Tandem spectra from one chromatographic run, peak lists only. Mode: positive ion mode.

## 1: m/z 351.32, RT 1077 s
333.2905   999 | 351.3158   265 | 151.1534   144 | 315.2812   128 | 109.0705   110 | 334.3216   72 | 123.0965   58 | 149.0700   57 | 305.2712   53 | 295.1942   42 | 293.1982   39 | 209.1586   38 | 249.2117   37 | 229.2327   35 | 137.1766   29 | 239.2662   28 | 205.2303   27 | 193.1554   26 | 163.1160   26 | 307.2829   22 | 275.2469   20

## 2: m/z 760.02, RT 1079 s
647.5407   999 | 752.0751   950 | 730.1251   916 | 742.7623   859 | 743.5721   789 | 339.9733   694 | 648.5208   443 | 342.0171   432 | 309.3802   391 | 741.6485   346 | 751.3395   328 | 675.3642   268 | 227.2220   249 | 184.0845   218 | 547.3253   156 | 646.5807   147 | 281.3191   145 | 725.6752   140 | 698.1214   129 | 723.5803   126 | 255.2821   108 | 659.3866   101 | 341.0509   101 | 567.5686   99 | 699.0224   91 | 503.3464   86 | 724.6470   84 | 589.1776   74

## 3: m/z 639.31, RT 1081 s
583.2466   999 | 527.1844   302 | 582.2437   216 | 639.3119   208 | 369.1811   143 | 526.1816   136 | 611.3238   121 | 394.0881   74 | 395.0901   63 | 393.0848   44 | 433.1521   31 | 337.0227   27 | 338.0257   27 | 181.0253   26 | 471.1216   24 | 339.0271   21 | 470.1188   20 | 377.0895   20

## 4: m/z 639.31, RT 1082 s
583.2039   999 | 582.2699   235 | 611.3397   209 | 527.1724   32 | 583.8649   25 | 369.1340   22

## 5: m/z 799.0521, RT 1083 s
781.6415   999 | 790.3585   682 | 659.4051   669 | 255.2565   642 | 780.6420   489 | 782.6494   425 | 739.5166   382 | 762.7331   302 | 763.6345   301 | 753.5862   295 | 371.3803   201 | 429.2755   196 | 764.5839   194 | 741.6637   165 | 791.1514   161 | 625.5769   158 | 669.5620   146 | 754.6423   127 | 738.4747   124 | 787.4261   122 | 767.0185   122 | 687.5522   115 | 736.3892   111 | 607.4731   106 | 772.7911   103 | 256.2293   102 | 580.6887   100 | 686.5817   95

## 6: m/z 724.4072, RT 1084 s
706.3875   999 | 707.3605   826 | 689.5331   424 | 715.8518   362 | 688.7799   358 | 255.2316   320 | 666.4723   294 | 171.1288   263 | 638.3942   258 | 637.6646   228 | 615.5879   204 | 356.1901   184 | 648.5787   156 | 661.5365   135 | 664.6245   134 | 671.8575   133 | 694.4125   132 | 539.4806   129 | 692.4806   127 | 678.5406   127 | 659.4183   126 | 497.3800   125 | 612.6644   119 | 371.2989   117 | 594.4199   111 | 679.5759   110 | 283.3036   103 | 660.3955   100

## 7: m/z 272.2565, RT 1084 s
255.2307   999 | 254.2466   294 | 95.0848   156 | 211.2048   143 | 109.1005   134 | 123.1162   78 | 137.1318   54 | 156.1742   49 | 216.1814   49 | 254.2836   47 | 244.2625   42 | 97.1007   42 | 164.1507   35 | 176.1503   31 | 150.1351   30 | 111.1160   29 | 149.1321   27 | 162.1357   25 | 147.1159   25 | 242.2469   23 | 148.1187   20

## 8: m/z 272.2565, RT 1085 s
255.2605   999 | 62.0495   390 | 254.2724   199 | 272.2536   105 | 216.2629   42 | 244.2486   30

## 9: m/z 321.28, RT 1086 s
303.2740   999 | 209.1570   350 | 265.1897   156 | 263.2421   154 | 149.1040   146 | 285.3421   139 | 123.0961   118 | 181.1497   106 | 251.2483   97 | 151.1996   94 | 163.1654   91 | 275.2784   88 | 109.1349   87 | 195.1490   83 | 304.2180   77 | 247.2328   76 | 219.2191   74 | 177.2278   72 | 167.2171   70 | 179.1978   67 | 293.2524   61 | 245.2628   61 | 223.2407   58 | 279.3439   51 | 165.1754   49 | 153.1705   49 | 221.2669   46 | 233.2819   45

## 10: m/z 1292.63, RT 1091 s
974.8417   999 | 1274.5854   121 | 283.0694   107 | 973.7187   98 | 1139.8710   84 | 1222.8116   77 | 591.4804   70 | 589.1086   64 | 1176.8676   63 | 1150.8582   57 | 460.2090   57 | 593.5031   57 | 1008.4265   55 | 1265.9592   53 | 1218.8662   52 | 1155.2913   52 | 1233.0166   51 | 1248.6086   51 | 657.4111   50 | 382.0076   48 | 1275.2692   45 | 964.7656   43 | 1043.1951   40 | 627.3030   40 | 1188.0293   37 | 551.4365   37 | 1138.1029   36 | 986.7568   34

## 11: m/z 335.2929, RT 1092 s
319.3504   999 | 301.3146   338 | 318.3475   136 | 240.2572   45 | 212.1187   40 | 226.2342   40 | 224.2208   33 | 198.2083   32 | 280.2253   31 | 184.2152   28 | 266.2432   27 | 170.1869   26 | 238.2203   26 | 252.2807   24 | 151.1625   22 | 235.2813   21 | 300.3397   21

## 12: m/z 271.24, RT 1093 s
253.2796   999 | 215.1878   724 | 175.1705   436 | 149.1744   374 | 201.1788   345 | 161.1362   331 | 163.1438   308 | 229.1994   257 | 189.1698   248 | 187.1542   175 | 177.1912   167 | 109.1162   132 | 243.1915   128 | 121.0658   126 | 135.1219   117 | 95.1297   109 | 133.0989   87 | 170.1736   85 | 107.1076   79 | 225.2278   77 | 165.1629   71 | 211.2334   55 | 137.1719   50 | 213.1669   50 | 81.1123   44 | 119.1339   40 | 209.2628   40 | 145.1468   37

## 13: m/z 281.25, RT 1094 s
263.2653   999 | 235.2419   285 | 264.2444   241 | 207.1612   222 | 245.2397   214 | 137.1430   99 | 165.1576   98 | 197.1715   97 | 246.2645   89 | 225.2567   87 | 183.2162   76 | 169.1726   68 | 123.1664   68 | 193.1118   57 | 155.2047   56 | 109.1150   53 | 149.1254   52 | 206.1419   48 | 223.1913   48 | 205.2446   44 | 141.1078   40 | 127.0653   35 | 177.1584   29 | 239.2484   26 | 71.0784   26 | 113.0987   25 | 180.2141   24

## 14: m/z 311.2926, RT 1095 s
151.1661   999 | 275.3027   884 | 293.2908   671 | 109.1359   425 | 165.1769   415 | 191.1846   319 | 123.1296   316 | 137.1341   262 | 95.1283   251 | 233.2410   244 | 179.2104   191 | 127.1245   170 | 205.2138   149 | 149.1848   138 | 177.1557   123 | 125.1288   120 | 169.1741   101 | 251.1806   87 | 219.2776   69 | 255.2139   59 | 279.1732   58 | 167.1236   55 | 163.1974   49 | 135.0903   42 | 209.2018   34 | 183.2369   31 | 121.0372   30 | 153.2006   29

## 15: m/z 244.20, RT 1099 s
227.2612   999 | 226.1237   590 | 209.1686   506 | 191.1978   89 | 167.1222   85 | 188.1448   80 | 122.0259   66 | 181.1324   61 | 148.1150   61 | 217.1956   60 | 216.2341   51 | 175.1447   51 | 199.1835   49 | 123.1138   46 | 164.1205   44 | 169.2159   41 | 200.1819   31 | 61.8902   27 | 126.1027   26 | 185.0923   26 | 201.1771   26 | 208.1065   23 | 82.0728   23 | 187.0771   21 | 176.1810   21 | 115.0765   20

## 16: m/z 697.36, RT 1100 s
639.3568   999 | 591.0131   445 | 680.4308   176 | 637.3178   173 | 679.5496   131 | 565.3001   119 | 323.2658   110 | 355.2142   53 | 688.8573   46 | 638.3660   45 | 669.4341   34 | 592.2373   30 | 340.1544   30 | 621.6264   30 | 641.4881   26 | 610.5722   26 | 305.3571   25 | 665.4903   24 | 667.5178   24 | 568.8785   22 | 585.4205   22 | 597.4755   21 | 661.4323   21

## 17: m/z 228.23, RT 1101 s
211.1819   999 | 193.1721   744 | 175.1795   316 | 210.2486   180 | 170.2214   42 | 151.1893   35 | 59.9388   27 | 127.0917   22

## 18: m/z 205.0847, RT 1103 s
149.0581   999 | 135.0839   312 | 163.1375   171 | 187.2357   160 | 177.1566   98 | 109.1388   86 | 121.1376   83 | 145.0937   63 | 147.0904   43 | 124.8369   37 | 137.0592   24 | 57.0774   21

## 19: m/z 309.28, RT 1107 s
291.2366   999 | 251.2505   367 | 273.2414   264 | 151.1269   153 | 109.0777   151 | 165.1393   110 | 123.1183   97 | 253.1724   75 | 233.1992   64 | 95.0923   64 | 137.1132   61 | 267.2690   56 | 249.2498   51 | 263.3000   48 | 183.1922   45 | 191.1633   41 | 292.3625   41 | 179.1949   41 | 167.1368   40 | 225.2340   39 | 277.1891   39 | 193.2151   38 | 111.1502   36 | 235.2642   31 | 181.1686   29 | 125.1099   28 | 135.1173   28 | 221.1726   28

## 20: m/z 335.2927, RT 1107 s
335.2920   999 | 317.2823   143 | 95.0848   132 | 109.1005   117 | 123.1163   113 | 137.1319   63 | 242.2748   57 | 135.1164   41 | 121.1005   40 | 241.2713   39 | 151.1475   36 | 91.0533   35 | 179.1429   31 | 137.0953   30 | 141.1265   30 | 149.1320   30 | 149.0592   30 | 161.1320   28 | 107.0849   26 | 165.1630   26 | 163.1471   24 | 251.1992   24 | 123.0797   23 | 92.0568   22 | 235.2050   19 | 135.0795   19 | 299.2728   19 | 237.1830   19

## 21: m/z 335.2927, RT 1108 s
317.2725   999 | 299.2812   164 | 123.0841   141 | 279.2221   94 | 151.1060   86 | 237.2085   80 | 109.1260   77 | 251.3132   76 | 289.3315   75 | 193.2268   70 | 235.2238   65 | 265.1832   64 | 209.1532   59 | 179.1480   56 | 318.2802   53 | 221.2508   48 | 177.2203   47 | 247.2195   46 | 223.2614   44 | 149.1500   43 | 205.2278   42 | 167.1997   42 | 195.1096   42 | 131.1114   41 | 277.3231   41 | 111.1324   39 | 233.1412   37 | 275.2101   35

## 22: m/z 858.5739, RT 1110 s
841.6735   999 | 255.2264   282 | 841.0442   105

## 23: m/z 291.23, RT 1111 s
291.2303   999 | 273.2202   363 | 245.2252   112 | 109.1006   96 | 255.2095   86 | 147.1163   81 | 123.1162   63 | 121.1004   55 | 95.0848   52 | 179.1060   50 | 149.1317   39 | 163.1471   38 | 235.1678   36 | 195.1367   36 | 273.2580   35 | 135.1161   34 | 151.1476   33 | 149.0592   32 | 203.1787   29 | 137.1319   27 | 135.0798   26 | 123.0799   25 | 175.1474   25 | 181.1220   23 | 107.0849   22 | 167.1420   21 | 189.1626   21 | 177.1636   21

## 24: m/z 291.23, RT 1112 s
273.2653   999 | 245.2542   133 | 255.2557   126 | 151.1559   111 | 147.1736   77 | 235.1980   77 | 123.1188   40 | 179.2267   37 | 167.1859   31 | 203.2319   27 | 153.1233   27 | 195.1698   27 | 165.1562   26 | 133.1649   26 | 181.1790   25 | 274.2789   25 | 231.2583   23 | 221.2830   22 | 191.1906   22 | 137.1628   22

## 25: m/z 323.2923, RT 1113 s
305.2433   999 | 287.2493   179 | 123.0730   127 | 265.2594   105 | 267.1824   74 | 165.1926   61 | 239.2052   52 | 179.2135   50 | 151.0820   44 | 211.1097   42 | 253.1334   42 | 197.2165   40 | 263.3116   34 | 277.2068   34 | 249.2949   33 | 281.1832   33 | 221.2407   33 | 225.1531   30 | 195.1020   30 | 95.0799   30 | 149.1382   29 | 279.3331   29 | 193.1674   28 | 169.1139   28 | 306.2480   27 | 153.1479   27 | 235.2944   26 | 155.1436   25

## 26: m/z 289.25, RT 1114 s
271.2624   999 | 233.1788   410 | 191.1787   403 | 215.1944   320 | 217.2227   131 | 163.1542   88 | 177.1058   88 | 219.1490   83 | 149.0977   67 | 231.2540   59 | 151.1543   58 | 201.1417   54 | 165.1422   49 | 187.2331   42 | 135.1053   42 | 175.1830   42 | 109.1213   39 | 229.2344   38 | 245.2551   33 | 203.2271   31 | 189.2403   29 | 161.2090   27 | 193.2229   26 | 261.2614   26 | 95.1328   23 | 123.1353   22 | 137.1266   22 | 207.2149   21

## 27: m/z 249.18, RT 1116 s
231.1614   999 | 193.2274   340 | 175.1976   290 | 135.0773   237 | 165.1487   235 | 123.1409   229 | 179.1154   221 | 149.1136   210 | 109.1197   209 | 151.1420   188 | 221.1581   98 | 163.2037   76 | 95.1047   65 | 161.1227   63 | 177.1635   62 | 191.1248   60 | 207.2251   59 | 205.1913   44 | 189.1786   43 | 81.0989   37 | 232.1292   34 | 132.1756   32 | 125.1382   29 | 147.1042   27 | 133.1279   26 | 176.1275   25 | 127.1431   24

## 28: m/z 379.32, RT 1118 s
379.3179   999 | 361.3084   429 | 109.1006   213 | 123.1162   143 | 343.2979   131 | 151.1475   107 | 137.1319   85 | 257.1529   81 | 95.0848   79 | 149.0593   77 | 149.1319   74 | 233.2257   72 | 135.1164   67 | 138.1274   60 | 343.2220   59 | 111.1161   56 | 121.1005   55 | 191.1786   53 | 165.1629   51 | 163.1476   50 | 322.3089   47 | 179.1421   45 | 251.2364   45 | 137.0958   43 | 177.1631   34 | 303.2666   32 | 209.1522   32 | 97.1006   31

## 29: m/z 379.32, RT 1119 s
361.3041   999 | 343.2401   135 | 321.2688   65 | 257.1618   55 | 333.2838   51 | 362.2186   51 | 251.2408   49 | 151.1174   44 | 237.2700   40 | 209.2345   40 | 305.1974   40 | 123.0820   39 | 235.2622   37 | 265.2514   37 | 109.1234   36 | 223.1494   32 | 322.3346   32 | 319.2615   32 | 277.2692   32 | 233.2482   31 | 219.2542   30 | 149.1314   29 | 279.2444   28 | 291.2799   28 | 337.3421   27 | 323.2208   27 | 191.1751   25 | 137.1519   25

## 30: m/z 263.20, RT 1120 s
263.1992   999 | 175.1110   180 | 135.0798   179 | 151.0746   153 | 165.0903   124 | 161.0953   119 | 123.1162   100 | 149.0954   95 | 179.1058   86 | 245.2253   66 | 189.1264   60 | 95.0848   54 | 109.1004   52 | 147.0798   43 | 245.1890   38 | 97.1004   33 | 149.0591   27 | 137.1318   26 | 133.0642   24 | 163.1111   22 | 123.0799   21 | 107.0486   20 | 193.1214   20 | 137.0956   19 | 121.1005   19 | 149.1318   17 | 151.1472   17 | 161.1315   17

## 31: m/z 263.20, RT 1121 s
245.2404   999 | 175.1094   361 | 263.2009   338 | 149.1137   206 | 135.0990   186 | 123.0712   179 | 151.1828   145 | 179.1245   144 | 165.1178   124 | 161.1786   119 | 189.1792   111 | 137.1165   91 | 163.1802   86 | 193.1952   79 | 207.1192   66 | 95.1078   55 | 177.1955   53 | 217.2246   51 | 132.1557   47 | 147.1501   38 | 141.1614   37 | 221.1924   36 | 121.1283   34 | 235.2227   33 | 191.2436   33 | 246.1875   31 | 219.1815   30 | 203.1265   24

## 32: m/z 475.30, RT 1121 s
419.1962   999 | 363.1656   609 | 401.1857   359 | 345.1233   202 | 307.1078   157 | 402.3203   61 | 307.0714   56 | 246.1847   45 | 247.1866   44 | 289.0617   41 | 457.3687   38 | 457.2464   34 | 135.0794   33 | 456.3629   27 | 149.0590   24 | 388.3008   23 | 269.0918   23 | 123.1165   21

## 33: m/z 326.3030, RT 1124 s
298.3091   999 | 326.3027   743 | 284.2938   60

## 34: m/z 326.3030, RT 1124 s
298.3344   999 | 309.2784   187 | 308.3247   164 | 284.2662   56 | 183.0898   55 | 291.2504   42 | 270.2231   31

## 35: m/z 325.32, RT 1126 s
325.3232   999 | 307.2728   621 | 298.2974   486 | 269.1889   336 | 289.2508   137 | 123.0973   100 | 151.1516   48 | 279.3097   46 | 137.1174   42 | 265.2563   41 | 111.1190   38 | 267.3156   37 | 179.2116   34 | 191.1507   33 | 280.2664   33 | 181.1298   30 | 205.1888   30 | 284.3386   27 | 255.2661   27 | 223.1452   26 | 293.3561   26 | 125.1523   25 | 139.1148   23 | 195.0909   22 | 163.1433   21 | 251.1881   21 | 203.2371   21 | 281.2808   20

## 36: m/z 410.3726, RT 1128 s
392.3397   999 | 410.3716   623 | 393.2805   318 | 352.3663   311 | 365.3942   180 | 369.1439   157 | 354.3921   110 | 374.3110   106 | 288.2618   94 | 378.3249   92 | 350.3847   66 | 375.3138   64 | 364.3402   62 | 312.2866   60 | 289.3312   59 | 332.1560   49 | 140.1714   43 | 353.2792   41 | 336.3686   40 | 382.4251   39 | 351.3141   38 | 163.2069   38 | 191.1522   37 | 287.1633   37 | 368.3419   36 | 297.2968   31 | 224.2200   30 | 255.2489   30

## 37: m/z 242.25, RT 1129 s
224.2012   999 | 225.1982   984 | 207.1865   671 | 206.2353   410 | 214.2549   342 | 189.2413   246 | 200.2325   228 | 186.2252   113 | 198.0523   112 | 172.2152   101 | 227.2303   97 | 165.1260   93 | 196.1385   85 | 187.2223   79 | 144.1816   49 | 137.0689   49 | 201.1547   45 | 185.2108   40 | 182.9302   36 | 194.9555   35 | 112.0825   35 | 178.0503   33 | 121.1588   30 | 197.1410   30 | 113.0356   28 | 116.1573   27 | 159.1847   27 | 158.0854   23

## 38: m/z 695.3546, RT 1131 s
686.6733   999 | 677.7101   548 | 678.6240   160 | 639.4717   81 | 664.9630   66 | 637.3999   60 | 635.6365   46 | 310.3215   44 | 583.5581   44 | 608.5378   41 | 621.4440   41 | 227.2365   38 | 676.6214   36 | 283.2227   36 | 595.4974   35 | 665.6518   32 | 413.1352   31 | 521.5579   31 | 683.4866   31 | 171.0536   29 | 563.5309   28 | 663.6769   28 | 184.0170   26 | 505.3782   25 | 648.6253   23 | 467.3369   23 | 322.3412   22 | 632.5150   22

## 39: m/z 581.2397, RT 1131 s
581.2413   999 | 525.1791   931 | 393.0855   468 | 337.0229   323 | 469.1167   224 | 526.1824   129 | 239.0463   62 | 147.1166   55 | 394.0888   42 | 295.1086   33 | 470.1200   26 | 338.0262   21

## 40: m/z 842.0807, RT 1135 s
467.9915   999 | 824.9584   572 | 339.9813   380 | 486.0206   104

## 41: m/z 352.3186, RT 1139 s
335.2930   999 | 95.0849   550 | 109.1006   449 | 123.1163   322 | 317.2827   273 | 352.3221   199 | 142.1585   166 | 137.1319   148 | 141.1269   127 | 307.2986   121 | 135.1164   117 | 121.1006   103 | 97.1005   101 | 161.1318   95 | 128.0562   92 | 299.2725   91 | 151.1476   81 | 149.1318   81 | 195.1735   80 | 133.1007   66 | 107.0849   65 | 251.1996   59 | 187.1472   57 | 209.1893   57 | 163.1477   57 | 173.1317   56 | 179.1422   55 | 289.2883   54

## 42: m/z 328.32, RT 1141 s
310.3405   999 | 267.2738   212 | 311.2954   140 | 300.2982   68 | 268.3020   38 | 292.2784   33 | 282.2767   26 | 272.2361   24

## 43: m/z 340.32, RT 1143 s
322.2984   999 | 323.2964   257 | 284.2893   221 | 294.2567   197 | 305.3735   83 | 309.3618   69 | 304.3013   65 | 295.3676   52 | 281.3307   51 | 282.3503   49 | 308.3475   41 | 299.3114   40 | 183.0760   38 | 137.1463   37 | 280.3454   35 | 270.1851   31 | 266.3176   28 | 196.1561   26 | 240.2218   26 | 256.2160   25 | 135.1336   24 | 200.2354   23 | 276.1591   23 | 151.1543   22 | 264.2905   22 | 154.1841   20

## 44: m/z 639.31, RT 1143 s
583.2468   999 | 527.1846   301 | 582.2435   208 | 639.3122   206 | 369.1811   146 | 526.1819   135 | 611.3238   134 | 394.0881   78 | 395.0902   70 | 393.0848   37 | 433.1527   34 | 338.0256   30 | 471.1218   26 | 337.0224   25 | 181.0253   23 | 377.0898   23 | 470.1197   22 | 339.0274   22

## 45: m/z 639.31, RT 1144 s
583.2525   999 | 582.3575   212 | 611.3469   207 | 527.1995   28

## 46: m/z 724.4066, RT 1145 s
706.6466   999 | 707.5238   973 | 661.5045   387 | 666.5511   339 | 638.4372   328 | 705.7309   321 | 694.6993   272 | 637.3931   227 | 689.4999   211 | 715.5271   175 | 309.3710   175 | 573.5666   173 | 716.1427   165 | 255.2281   157 | 688.5466   156 | 664.7059   155 | 615.7468   126 | 283.2203   118 | 697.3647   117 | 171.1673   110 | 648.5230   110 | 649.4949   109 | 654.1495   109 | 685.1287   108 | 679.4584   108 | 364.3277   105 | 677.5978   98 | 425.3491   96

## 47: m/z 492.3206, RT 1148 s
475.2987   999 | 474.3558   239 | 436.2350   32 | 419.2146   31 | 447.3438   28 | 380.3109   26 | 434.4412   23 | 457.3142   23 | 476.1734   20

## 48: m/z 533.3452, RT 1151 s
515.4381   999 | 516.4454   445 | 421.3509   338 | 475.4930   322 | 524.7293   276 | 255.2571   217 | 473.3898   185 | 497.4463   129 | 514.6766   129 | 477.3950   108 | 379.2121   105 | 487.4917   100 | 488.4742   95 | 476.4795   92 | 324.3998   83 | 457.4009   80 | 420.3145   75 | 503.4027   73 | 269.2944   70 | 415.2452   69 | 459.3096   69 | 377.2586   68 | 474.3214   66 | 376.2975   61 | 267.2906   59 | 392.4451   59 | 518.6216   57 | 501.3807   54

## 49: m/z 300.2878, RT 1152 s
300.2895   999 | 283.2619   951 | 282.2781   309 | 140.1427   132 | 95.0848   116 | 239.2358   101 | 282.3145   86 | 109.1007   78 | 263.7324   59 | 123.1164   53 | 97.1006   49 | 137.1318   29 | 221.2256   19

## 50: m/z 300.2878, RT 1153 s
283.2579   999 | 282.2884   273 | 140.1570   41 | 283.8701   32

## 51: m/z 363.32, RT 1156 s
307.1254   999 | 345.2668   250 | 195.1133   163 | 257.2557   47 | 251.1345   44 | 177.1367   39 | 133.1100   35 | 89.1101   29 | 123.1301   24 | 327.2844   22

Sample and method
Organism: Homo sapiens
Mass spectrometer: LTQ Orbitrap Velos
Method: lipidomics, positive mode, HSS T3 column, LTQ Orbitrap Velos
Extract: MPLEx chloroform phase (lipids)
Treatment: icMERS-CoV infection
Time: 48 h
Material: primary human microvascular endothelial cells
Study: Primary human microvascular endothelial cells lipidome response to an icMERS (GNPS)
